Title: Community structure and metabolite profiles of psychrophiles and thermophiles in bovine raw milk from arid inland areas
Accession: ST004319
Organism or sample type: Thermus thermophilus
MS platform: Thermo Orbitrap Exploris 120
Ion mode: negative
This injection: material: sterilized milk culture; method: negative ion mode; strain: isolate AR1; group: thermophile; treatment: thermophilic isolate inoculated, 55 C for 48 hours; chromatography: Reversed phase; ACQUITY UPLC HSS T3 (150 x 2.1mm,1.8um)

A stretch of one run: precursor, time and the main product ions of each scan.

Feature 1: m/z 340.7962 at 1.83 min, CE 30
#MZ	Relative
65.0883	493
198.7859	525
222.9117	544
300.3570	571
340.7977	999

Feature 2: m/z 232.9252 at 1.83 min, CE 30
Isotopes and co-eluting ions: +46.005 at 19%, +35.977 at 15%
#MZ	Relative
64.9636	629
106.6083	677
132.4048	671
169.2798	652
214.9177	641
232.9266	999

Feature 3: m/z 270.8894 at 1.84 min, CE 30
#MZ	Relative
114.9347	999
264.1284	256
269.2510	323

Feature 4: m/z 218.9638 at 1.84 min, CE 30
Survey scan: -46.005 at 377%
#MZ	Relative
49.2599	885
149.7732	999
192.9570	930

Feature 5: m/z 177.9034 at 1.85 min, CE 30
#MZ	Relative
65.2183	265
71.6289	241
93.9317	264
167.7069	289
173.1198	262
177.9029	999

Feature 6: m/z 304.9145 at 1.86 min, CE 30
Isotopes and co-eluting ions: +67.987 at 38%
#MZ	Relative
52.6328	285
66.9208	354
93.1740	323
98.2767	307
100.2025	315
144.3720	307
164.2048	300
174.9567	999

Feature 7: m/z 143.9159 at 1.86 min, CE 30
#MZ	Relative
47.8429	70
75.6357	73
99.9260	999
131.0343	79
143.9161	203

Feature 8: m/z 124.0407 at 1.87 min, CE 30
#MZ	Relative
94.0296	539
124.0410	999

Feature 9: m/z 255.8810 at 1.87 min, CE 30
#MZ	Relative
54.1102	696
58.9142	679
64.6537	761
69.2864	613
106.5366	591
255.8811	999

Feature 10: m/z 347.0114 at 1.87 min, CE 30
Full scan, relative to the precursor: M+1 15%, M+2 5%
#MZ	Relative
52.3557	202
114.2689	235
139.6013	207
173.0459	999

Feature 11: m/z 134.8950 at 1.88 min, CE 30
#MZ	Relative
46.0007	66
134.8951	999

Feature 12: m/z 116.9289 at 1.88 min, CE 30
#MZ	Relative
73.0298	13
99.9261	18
116.9289	999

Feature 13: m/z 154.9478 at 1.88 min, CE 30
#MZ	Relative
64.9215	293
111.0206	583
154.9479	999

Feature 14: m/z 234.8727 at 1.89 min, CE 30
#MZ	Relative
50.1269	128
60.1947	126
128.6301	149
161.8804	122
161.9798	131
234.8728	999

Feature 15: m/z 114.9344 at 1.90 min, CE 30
#MZ	Relative
41.4134	67
52.6122	65
56.9223	72
66.6378	66
88.2147	71
96.8043	77
114.9344	999

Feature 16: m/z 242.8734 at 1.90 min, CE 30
#MZ	Relative
64.0635	169
67.8633	202
242.8732	999

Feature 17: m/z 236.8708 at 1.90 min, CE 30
#MZ	Relative
56.0855	199
76.0409	185
218.8598	321
236.8715	999

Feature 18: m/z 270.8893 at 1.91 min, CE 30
#MZ	Relative
107.9706	457
114.9344	999
147.9934	481

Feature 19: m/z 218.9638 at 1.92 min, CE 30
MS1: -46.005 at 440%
#MZ	Relative
54.8071	948
130.1388	913
167.5011	999

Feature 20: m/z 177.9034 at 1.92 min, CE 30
#MZ	Relative
75.7748	425
76.4960	428
91.8916	449
134.0615	436
177.9042	999

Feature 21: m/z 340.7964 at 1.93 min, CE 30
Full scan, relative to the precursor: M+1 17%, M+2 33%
#MZ	Relative
85.1196	501
109.2130	519
226.2624	578
340.7984	999

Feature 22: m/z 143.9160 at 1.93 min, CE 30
#MZ	Relative
51.0209	92
99.9260	999
143.9164	274

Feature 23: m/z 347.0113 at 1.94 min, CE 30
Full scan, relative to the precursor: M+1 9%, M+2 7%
#MZ	Relative
62.7441	287
102.9534	288
130.2436	302
173.0458	999
190.9235	301
199.4749	278
211.4444	333

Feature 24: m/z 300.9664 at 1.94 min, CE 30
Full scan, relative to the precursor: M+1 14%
#MZ	Relative
53.8100	912
96.4168	999
141.3439	964
170.5799	801

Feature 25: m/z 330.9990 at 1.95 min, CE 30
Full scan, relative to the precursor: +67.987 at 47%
#MZ	Relative
50.7896	879
68.2148	999
80.3227	900
81.9013	917
86.6947	953
284.9940	918

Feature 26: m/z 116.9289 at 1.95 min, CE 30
#MZ	Relative
73.0297	14
99.9261	19
116.9289	999

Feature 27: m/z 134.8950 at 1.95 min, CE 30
#MZ	Relative
54.9944	64
69.9426	54
95.9066	51
134.8949	999

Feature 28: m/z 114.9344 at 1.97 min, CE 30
#MZ	Relative
59.0138	89
71.0081	69
114.9344	999

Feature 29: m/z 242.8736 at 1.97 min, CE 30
#MZ	Relative
75.6660	176
83.1956	163
114.0293	194
141.5811	186
142.7346	190
145.4251	172
156.5111	171
242.8724	999

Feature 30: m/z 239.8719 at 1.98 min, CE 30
#MZ	Relative
167.0732	146
186.8379	156
239.8715	999

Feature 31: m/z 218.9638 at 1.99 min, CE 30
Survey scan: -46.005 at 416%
#MZ	Relative
49.3710	938
51.3875	842
65.2108	914
71.9906	885
79.5294	999
123.3019	856
178.6544	891

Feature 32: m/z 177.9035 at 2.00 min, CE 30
#MZ	Relative
83.2627	344
121.4789	297
135.1221	306
148.8531	321
163.4313	317
177.9034	999

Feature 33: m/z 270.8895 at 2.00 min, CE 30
#MZ	Relative
55.2323	395
57.3500	413
65.4649	360
83.3199	429
91.4654	482
113.7156	393
114.9344	999
145.4164	431
180.5683	374

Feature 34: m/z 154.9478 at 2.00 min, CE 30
#MZ	Relative
80.2106	294
90.5928	265
141.0359	243
154.9480	999

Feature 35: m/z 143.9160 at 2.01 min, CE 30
#MZ	Relative
85.8913	62
87.0612	66
99.9262	999
143.9166	299

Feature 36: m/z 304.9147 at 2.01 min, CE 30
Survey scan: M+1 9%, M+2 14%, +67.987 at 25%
#MZ	Relative
52.5851	198
81.4618	214
99.0932	198
140.8092	201
174.9567	999

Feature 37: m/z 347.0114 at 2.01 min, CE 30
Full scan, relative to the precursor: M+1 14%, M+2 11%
#MZ	Relative
60.1912	827
67.0661	907
177.3179	884
182.7973	943
185.6094	944
210.5461	999
276.4804	867
283.4203	886
299.0740	886

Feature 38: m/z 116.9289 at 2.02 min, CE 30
#MZ	Relative
73.0297	12
99.9260	20
116.9289	999

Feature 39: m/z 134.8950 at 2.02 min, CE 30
#MZ	Relative
81.9884	69
134.8951	999

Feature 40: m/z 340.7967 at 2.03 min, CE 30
#MZ	Relative
169.2668	389
197.0805	408
340.7972	999

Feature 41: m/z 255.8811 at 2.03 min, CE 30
#MZ	Relative
99.9670	516
237.8717	999
255.8808	883

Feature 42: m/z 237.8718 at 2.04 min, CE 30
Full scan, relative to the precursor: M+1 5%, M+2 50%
#MZ	Relative
66.1850	135
82.8188	125
205.4928	120
218.6295	147
237.8718	999

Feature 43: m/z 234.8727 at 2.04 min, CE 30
#MZ	Relative
68.4154	130
87.9436	127
98.8805	138
126.5138	125
126.6589	141
216.6306	137
234.8730	999

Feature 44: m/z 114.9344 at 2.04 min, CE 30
#MZ	Relative
55.8956	66
71.0145	69
114.9344	999

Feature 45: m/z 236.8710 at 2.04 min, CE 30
#MZ	Relative
76.7665	203
83.1574	191
85.7875	264
236.8703	999

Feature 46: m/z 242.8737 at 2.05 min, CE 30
#MZ	Relative
79.2692	256
161.3156	239
242.8733	999

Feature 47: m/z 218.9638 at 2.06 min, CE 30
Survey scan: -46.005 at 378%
#MZ	Relative
100.2249	952
107.1749	999
123.8473	921

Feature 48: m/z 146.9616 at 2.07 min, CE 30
#MZ	Relative
99.0154	441
102.9340	857
113.0762	472
118.9667	999

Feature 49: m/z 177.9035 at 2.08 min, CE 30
#MZ	Relative
45.3498	382
123.8044	347
177.9031	999

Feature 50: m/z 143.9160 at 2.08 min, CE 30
#MZ	Relative
99.9261	999
112.9119	72
143.9164	262

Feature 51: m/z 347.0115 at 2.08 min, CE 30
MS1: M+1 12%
#MZ	Relative
56.3867	950
127.8568	921
160.0786	933
188.6269	998
295.0361	999
